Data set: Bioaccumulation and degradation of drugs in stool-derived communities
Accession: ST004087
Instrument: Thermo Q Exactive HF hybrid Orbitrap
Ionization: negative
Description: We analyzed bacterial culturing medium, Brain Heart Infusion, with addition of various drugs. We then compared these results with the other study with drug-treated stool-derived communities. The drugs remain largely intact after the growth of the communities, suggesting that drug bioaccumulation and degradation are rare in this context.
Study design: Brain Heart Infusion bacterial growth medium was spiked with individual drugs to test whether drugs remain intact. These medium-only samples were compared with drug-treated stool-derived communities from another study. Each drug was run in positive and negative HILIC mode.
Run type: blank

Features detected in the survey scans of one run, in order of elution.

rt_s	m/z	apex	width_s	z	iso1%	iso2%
52	132.0150	1.1e5	6	-	-	-
52	61.0093	9.5e4	9	-	-	-
52	88.0079	7.9e4	9	-	-	-
52	312.9650	7.9e4	5	-	-	-
52	213.0379	7.3e4	14	-	-	-
52	338.8593	5.0e4	4	-	-	-
52	217.0127	3.5e4	4	-	-	-
52	178.0178	1.6e5	5	-	-	-
52	151.0191	7.0e4	7	-	-	-
52	158.0115	6.4e4	4	-	-	-
52	130.0165	4.9e4	5	-	-	-
52	150.0257	4.9e4	5	-	-	-
52	133.0084	4.5e4	6	-	-	-
52	131.0127	4.5e4	5	-	-	-
52	161.0257	4.5e4	4	-	-	-
52	377.0439	4.0e4	3	-	-	-
52	195.0264	3.8e4	3	-	-	-
52	165.9827	3.4e4	3	-	-	-
53	138.9868	2.4e5	9	-	-	-
53	134.0135	1.2e5	9	-	-	-
53	203.0209	6.8e4	6	-	-	-
53	112.9892	5.6e4	8	-	-	-
53	164.9833	5.4e4	6	-	-	-
53	367.0209	3.7e4	13	-	-	-
53	356.9991	2.9e4	3	-	-	-
53	244.9753	2.3e5	9	-	-	-
53	336.8590	2.0e5	9	-	-	-
53	238.9120	1.3e5	8	-	-	-
53	272.9705	1.1e5	4	-	-	-
53	137.9905	6.0e4	10	-	-	-
53	184.9926	5.9e4	7	-	-	-
53	190.8793	5.1e4	25	-	-	-
53	234.9464	5.0e4	13	-	-	-
53	237.9159	4.6e4	7	-	-	-
53	388.8417	4.2e4	24	-	-	-
54	160.9349	2.2e5	14	-	-	-
54	106.0157	6.9e4	8	-	-	-
54	183.1293	6.3e4	3	-	-	-
54	159.9385	5.5e4	10	-	-	-
54	241.0329	4.6e4	5	-	-	-
54	327.1612	3.9e4	2	-	-	-
54	262.9416	3.4e4	4	-	-	-
54	326.9037	3.1e4	2	-	-	-
54	375.0276	3.0e4	7	-	-	-
54	151.0006	2.8e4	2	-	-	-
54	146.9052	3.6e4	29	-	-	-
54	139.9863	3.1e4	5	-	-	-
54	129.9750	2.9e4	3	-	-	-
54	202.9977	8.2e4	11	-	-	-
54	228.8834	4.7e4	8	-	-	-
54	212.9848	4.2e4	8	-	-	-
54	384.8448	3.9e4	8	-	-	-
54	207.0693	3.7e4	4	-	-	-
54	108.0446	3.4e4	3	-	-	-
54	105.0184	3.3e4	3	-	-	-
54	289.0289	2.9e4	4	-	-	-
54	231.0509	2.8e4	4	-	-	-
55	174.9637	5.2e4	17	-	-	-
55	190.9741	3.2e4	2	-	-	-
55	307.8560	5.0e4	24	-	-	-
55	198.9539	4.2e4	13	-	-	-
55	298.8792	3.7e4	4	-	-	-
55	145.9302	3.7e4	14	-	-	-
55	119.0243	3.6e4	3	-	-	-
55	118.0402	3.0e4	5	-	-	-
56	128.0091	6.3e4	2	-	-	-
56	145.0136	5.0e4	5	-	-	-
56	97.0650	3.8e4	10	-	-	-
56	325.0112	3.7e4	17	-	-	-
56	285.0368	3.2e4	5	-	-	-
56	238.9951	3.1e4	4	-	-	-
56	185.0451	6.2e4	8	-	-	-
56	376.8124	5.3e4	26	-	-	-
56	109.0099	4.0e4	4	-	-	-
56	368.9994	3.4e4	6	-	-	-
56	207.0507	3.3e4	5	-	-	-
56	324.9931	3.3e4	3	-	-	-
56	243.0065	3.0e4	6	-	-	-
56	377.0246	2.7e4	3	-	-	-
56	143.8644	4.2e4	13	-	-	-
56	190.9932	4.0e4	13	-	-	-
56	401.0249	3.1e4	4	-	-	-
57	191.9280	5.0e4	8	-	-	-
57	166.0504	4.8e4	8	-	-	-
57	267.0262	4.1e4	5	-	-	-
57	185.0815	3.2e4	6	-	-	-
57	174.9257	3.1e4	9	-	-	-
57	234.1578	2.9e4	3	-	-	-
57	437.0236	2.7e4	6	-	-	-
57	113.0079	1.3e5	4	-	-	-
57	112.9806	9.0e4	10	-	-	-
57	261.0174	3.5e4	4	-	-	-
57	245.0665	3.3e4	8	-	-	-
57	401.0061	2.6e4	4	-	-	-
58	158.8461	4.4e4	32	-	-	-
58	200.9496	4.2e4	38	-	-	-
58	77.0035	4.2e4	18	-	-	-
58	109.0095	4.1e4	2	-	-	-
58	183.1276	4.0e4	5	-	-	-
58	451.0395	3.6e4	9	-	-	-
58	124.9542	3.3e4	9	-	-	-
58	329.0432	3.2e4	4	-	-	-
58	399.0270	3.2e4	5	-	-	-
58	385.0117	2.8e4	10	-	-	-
58	137.0237	1.3e5	31	-	-	-
58	144.0377	4.8e4	9	-	-	-
58	435.0277	3.8e4	11	-	-	-
58	269.0420	3.7e4	25	-	-	-
58	345.0177	3.3e4	5	-	-	-
58	381.0361	3.0e4	3	-	-	-
58	389.0060	2.8e4	5	-	-	-
58	164.0348	2.6e4	4	-	-	-
58	408.8234	2.6e4	4	-	-	-
58	293.0246	4.1e4	10	-	-	-
58	393.0187	3.5e4	11	-	-	-
58	123.0080	3.1e4	6	-	-	-
58	112.0396	3.1e4	3	-	-	-
58	237.0155	2.9e4	3	-	-	-
58	275.8797	2.8e4	2	-	-	-
58	162.0165	2.7e4	5	-	-	-
58	427.0404	2.7e4	5	-	-	-
58	312.1723	3.2e4	2	-	-	-
58	122.0331	3.0e4	5	-	-	-
58	84.0082	2.9e4	2	-	-	-
59	203.0134	3.4e4	7	-	-	-
59	121.0399	3.6e4	38	-	-	-
59	325.0305	3.0e4	12	-	-	-
59	247.0198	2.8e4	6	-	-	-
60	206.9150	1.1e5	5	-	-	-
60	307.0198	4.8e4	50	-	-	-
60	103.9194	4.6e4	13	-	-	-
60	157.0110	4.2e4	33	-	-	-
60	247.0824	3.4e4	4	-	-	-
60	336.9930	3.4e4	21	-	-	-
60	115.0199	2.7e4	3	-	-	-
60	192.0226	2.6e4	2	-	-	-
60	216.9439	2.1e5	5	-	-	-
60	188.9488	5.9e4	10	-	-	-
60	131.0706	4.7e4	53	-	-	-
60	211.0223	4.7e4	5	-	-	-
60	399.0097	4.6e4	16	-	-	-
60	284.9316	4.6e4	4	-	-	-
60	190.9321	4.5e4	5	-	-	-
60	82.0402	3.1e4	3	-	-	-
60	105.0185	3.0e4	5	-	-	-
60	252.9941	4.3e4	3	-	-	-
60	163.0206	3.4e4	1	-	-	-
60	288.9653	5.1e4	10	-	-	-
60	233.9354	3.5e4	1	-	-	-
60	117.9182	2.8e4	3	-	-	-
60	190.8811	4.2e4	3	-	-	-
60	208.9120	4.0e4	4	-	-	-
60	172.9536	4.0e4	2	-	-	-
60	150.0012	3.8e4	8	-	-	-
60	174.9775	2.9e4	3	-	-	-
60	192.9925	2.9e4	3	-	-	-
61	99.0443	1.5e5	10	-	-	-
61	185.0064	7.5e4	5	-	-	-
61	295.0205	3.7e4	5	-	-	-
61	257.9474	3.5e4	4	-	-	-
61	139.0005	3.2e4	13	-	-	-
61	381.0356	3.1e4	2	-	-	-
61	333.0011	2.7e4	3	-	-	-
61	461.0435	2.3e4	4	-	-	-
61	227.0559	3.9e4	11	-	-	-
61	217.0126	3.5e4	4	-	-	-
62	190.9777	4.2e4	3	-	-	-
62	397.0129	3.0e4	3	-	-	-
62	215.0509	2.7e4	3	-	-	-
62	451.0224	2.5e4	4	-	-	-
62	91.0184	8.3e4	6	-	-	-
62	182.9880	8.1e4	60	-	-	-
62	152.0347	2.8e4	11	-	-	-
62	190.0505	3.3e4	4	-	-	-
62	330.8071	3.2e4	2	-	-	-
63	91.0293	3.0e4	7	-	-	-
63	278.1878	3.0e4	4	-	-	-
63	341.0250	2.7e4	4	-	-	-
63	285.9087	9.8e4	71	-	-	-
63	427.0406	3.2e4	18	-	-	-
63	379.0219	2.8e4	6	-	-	-
63	417.0185	3.3e4	8	-	-	-
63	203.0921	2.9e4	7	-	-	-
63	185.0024	2.6e4	3	-	-	-
64	262.0022	6.3e4	31	-	-	-
64	293.0060	3.3e4	6	-	-	-
64	118.0402	3.2e4	6	-	-	-
64	94.0289	3.1e4	3	-	-	-
64	345.0178	2.9e4	5	-	-	-
64	338.8591	2.8e4	7	-	-	-
64	187.0021	2.7e4	3	-	-	-
64	117.0149	2.5e4	2	-	-	-
64	239.9030	9.4e4	62	-	-	-
64	129.9356	9.0e4	42	-	-	-
64	225.0878	4.6e4	4	-	-	-
64	363.0087	3.4e4	2	-	-	-
64	408.8231	3.4e4	11	-	-	-
64	123.0079	3.1e4	11	-	-	-
64	273.8911	2.8e4	2	-	-	-
64	185.0814	2.8e4	3	-	-	-
64	230.8815	4.8e4	23	-	-	-
64	92.9191	4.1e4	34	-	-	-
64	184.9925	3.4e4	3	-	-	-
64	260.9164	3.3e4	5	-	-	-
64	397.0129	3.0e4	3	-	-	-
64	118.9254	2.4e4	3	-	-	-
64	298.9430	3.6e4	5	-	-	-
64	192.9324	2.8e4	5	-	-	-
65	173.9256	2.4e5	47	-	-	-
65	190.9319	4.9e4	1	-	-	-
65	265.8503	3.5e4	16	-	-	-
65	156.0296	3.3e4	9	-	-	-
65	375.8449	3.3e4	4	-	-	-
65	233.9705	6.4e4	37	-	-	-
65	221.9027	6.1e4	35	-	-	-
65	159.0293	4.2e4	8	-	-	-
65	150.0012	3.5e4	3	-	-	-
65	225.0152	3.4e4	3	-	-	-
65	144.0408	3.2e4	10	-	-	-
65	449.0434	3.3e4	8	-	-	-
65	100.9525	3.2e4	8	-	-	-
65	399.0272	3.2e4	14	-	-	-
65	120.9899	2.9e4	3	-	-	-
65	180.0271	2.9e4	4	-	-	-
65	143.8644	2.6e4	2	-	-	-
66	276.0178	1.0e5	37	-	-	-
66	312.1722	3.5e4	11	-	-	-
66	299.0323	3.5e4	7	-	-	-
66	421.0122	2.7e4	5	-	-	-
66	245.1030	3.6e4	9	-	-	-
66	219.8452	3.5e4	26	-	-	-
66	387.0100	3.3e4	3	-	-	-
66	207.0508	3.0e4	5	-	-	-
66	242.9071	2.9e4	3	-	-	-
66	212.9104	2.7e4	8	-	-	-
66	405.0378	2.3e4	4	-	-	-
66	191.9280	4.7e4	5	-	-	-
66	415.0576	2.5e4	3	-	-	-
66	120.0559	2.3e4	3	-	-	-
67	119.0243	3.4e4	10	-	-	-
67	126.0189	3.3e4	15	-	-	-
67	174.9257	2.8e4	9	-	-	-
67	198.9540	2.7e4	3	-	-	-
67	333.0545	2.4e4	2	-	-	-
67	192.9924	2.8e4	1	-	-	-
67	102.9312	2.7e4	7	-	-	-
67	197.8075	8.6e4	37	-	-	-
67	215.0509	3.5e4	9	-	-	-
67	117.9183	3.1e4	3	-	-	-
67	185.0815	2.9e4	5	-	-	-
67	73.0286	2.7e4	3	-	-	-
67	333.0005	2.5e4	2	-	-	-
67	227.1036	2.4e4	2	-	-	-
68	308.9984	6.7e4	77	-	-	-
68	177.9026	6.6e4	36	-	-	-
68	345.0377	4.1e4	9	-	-	-
68	261.0179	3.6e4	10	-	-	-
68	231.0065	3.4e4	11	-	-	-
68	169.0865	2.9e4	6	-	-	-
68	168.9913	2.9e4	2	-	-	-
68	198.0180	2.9e4	2	-	-	-
68	359.0160	2.7e4	3	-	-	-
68	250.9950	2.6e4	2	-	-	-
68	463.0227	4.1e4	6	-	-	-
68	240.8552	3.9e4	28	-	-	-
68	289.0289	3.5e4	4	-	-	-
68	172.9574	3.1e4	8	-	-	-
68	469.0303	3.1e4	4	-	-	-
68	329.0432	2.9e4	7	-	-	-
68	141.0663	2.8e4	5	-	-	-
68	162.0165	2.8e4	5	-	-	-
68	387.0102	2.8e4	3	-	-	-
68	425.0254	2.6e4	3	-	-	-
68	467.0344	2.5e4	2	-	-	-
69	127.0029	8.8e4	11	-	-	-
69	275.9061	4.1e4	14	-	-	-
69	203.0134	3.9e4	13	-	-	-
69	188.9488	3.2e4	2	-	-	-
69	171.0295	1.2e5	10	-	-	-
69	243.0065	4.4e4	34	-	-	-
69	375.0274	4.0e4	6	-	-	-
69	389.0058	2.8e4	6	-	-	-
69	163.0206	2.7e4	2	-	-	-
69	265.0306	4.4e4	45	-	-	-
69	182.0065	2.9e4	3	-	-	-
69	265.9888	2.9e4	4	-	-	-
69	292.2035	2.7e4	2	-	-	-
69	122.0321	2.4e4	4	-	-	-
69	411.0286	2.4e4	2	-	-	-
69	249.0190	3.8e4	10	-	-	-
69	433.0484	3.6e4	21	-	-	-
69	299.0326	3.4e4	10	-	-	-
69	121.0098	2.9e4	3	-	-	-
69	61.9963	2.6e4	10	-	-	-
69	383.0512	2.5e4	2	-	-	-
69	427.0220	2.3e4	3	-	-	-
70	105.0184	3.1e4	7	-	-	-
70	272.8829	3.0e4	4	-	-	-
70	298.9960	2.8e4	7	-	-	-
70	247.0199	3.8e4	4	-	-	-
70	90.0089	2.5e4	4	-	-	-
70	185.9257	8.1e4	8	-	-	-
70	127.0505	4.8e4	31	-	-	-
70	219.9184	3.3e4	4	-	-	-
70	407.0344	2.9e4	2	-	-	-
70	164.9964	2.7e4	2	-	-	-
70	192.0226	2.6e4	5	-	-	-
70	377.0440	2.5e4	2	-	-	-
70	125.0348	2.5e4	3	-	-	-
70	477.0379	2.5e4	4	-	-	-
71	248.9991	2.9e4	5	-	-	-
71	227.8683	2.2e4	2	-	-	-
71	270.9162	4.1e4	6	-	-	-
71	185.0025	3.7e4	35	-	-	-
71	150.0012	3.5e4	9	-	-	-
71	267.0263	3.1e4	3	-	-	-
71	162.9981	3.4e4	7	-	-	-
71	151.0394	2.8e4	3	-	-	-
71	181.0249	2.5e4	3	-	-	-
71	479.0341	2.5e4	3	-	-	-
71	465.0372	2.4e4	4	-	-	-
72	202.9282	1.5e5	9	-	-	-
72	224.9990	7.1e4	55	-	-	-
72	128.8773	4.2e4	25	-	-	-
72	194.8963	3.8e4	6	-	-	-
72	379.0222	3.6e4	6	-	-	-
72	180.0272	2.9e4	2	-	-	-
72	242.9072	2.8e4	4	-	-	-
72	112.9638	1.6e5	5	-	-	-
72	243.9316	5.7e4	9	-	-	-
72	207.1387	4.9e4	57	-	-	-
72	145.9301	3.8e4	6	-	-	-
72	196.0223	3.7e4	9	-	-	-
72	225.0154	3.6e4	5	-	-	-
72	581.5267	3.4e4	26	-	-	-
72	289.0290	3.1e4	3	-	-	-
72	324.9932	3.0e4	3	-	-	-
72	169.0865	3.0e4	4	-	-	-
72	242.9897	2.9e4	3	-	-	-
72	431.0523	2.9e4	5	-	-	-
72	139.0005	2.9e4	2	-	-	-
72	401.0062	2.6e4	6	-	-	-
72	238.9783	2.6e4	5	-	-	-
72	186.1131	2.4e4	4	-	-	-
72	175.0607	1.5e5	8	-	-	-
72	192.8992	1.0e5	9	-	-	-
72	361.0120	4.0e4	22	-	-	-
72	357.0183	3.2e4	5	-	-	-
72	252.9941	3.1e4	4	-	-	-
72	189.0400	2.8e4	2	-	-	-
72	215.0560	2.5e4	5	-	-	-
73	283.0016	4.6e4	33	-	-	-
73	147.0096	3.0e4	2	-	-	-
73	247.0823	2.8e4	3	-	-	-
73	294.8307	2.8e4	9	-	-	-
73	109.0399	4.7e4	60	-	-	-
73	315.0090	4.1e4	50	-	-	-
73	377.0240	3.5e4	2	-	-	-
73	409.0311	3.5e4	3	-	-	-
73	218.0244	3.3e4	7	-	-	-
73	293.0244	2.9e4	3	-	-	-
73	105.0180	2.8e4	6	-	-	-
73	190.9321	4.2e4	5	-	-	-
73	121.0099	3.8e4	7	-	-	-
73	162.0166	3.5e4	6	-	-	-
73	178.9930	3.0e4	5	-	-	-
73	365.0069	2.6e4	10	-	-	-
74	463.0224	3.0e4	5	-	-	-
74	292.2034	2.9e4	2	-	-	-
74	109.0287	2.5e4	4	-	-	-
74	247.0005	6.9e4	47	-	-	-
74	152.0347	3.4e4	12	-	-	-
74	433.0312	3.1e4	5	-	-	-
74	124.9542	2.9e4	7	-	-	-
74	166.9956	2.8e4	6	-	-	-
74	333.0373	2.5e4	2	-	-	-
74	295.0207	3.7e4	15	-	-	-
74	296.9987	3.5e4	16	-	-	-
74	359.0164	3.2e4	2	-	-	-
74	409.0502	2.8e4	3	-	-	-
74	147.0056	2.7e4	4	-	-	-
74	397.0130	2.6e4	4	-	-	-
74	469.0304	2.5e4	5	-	-	-
74	200.0336	2.3e4	2	-	-	-
75	90.9866	8.3e4	30	-	-	-
75	112.9804	7.1e4	5	-	-	-
75	407.0341	3.7e4	3	-	-	-
75	134.0135	3.0e4	3	-	-	-
75	211.0183	2.8e4	2	-	-	-
75	248.9992	2.8e4	2	-	-	-
75	363.0088	2.6e4	10	-	-	-
75	242.1761	2.5e4	2	-	-	-
75	138.0189	1.1e5	97	-	-	-
75	199.8046	5.5e4	35	-	-	-
75	415.0215	4.9e4	46	-	-	-
75	298.9430	3.7e4	1	-	-	-
75	353.0052	3.4e4	6	-	-	-
75	293.0060	3.4e4	7	-	-	-
75	435.0277	3.2e4	9	-	-	-
75	130.9566	3.0e4	3	-	-	-
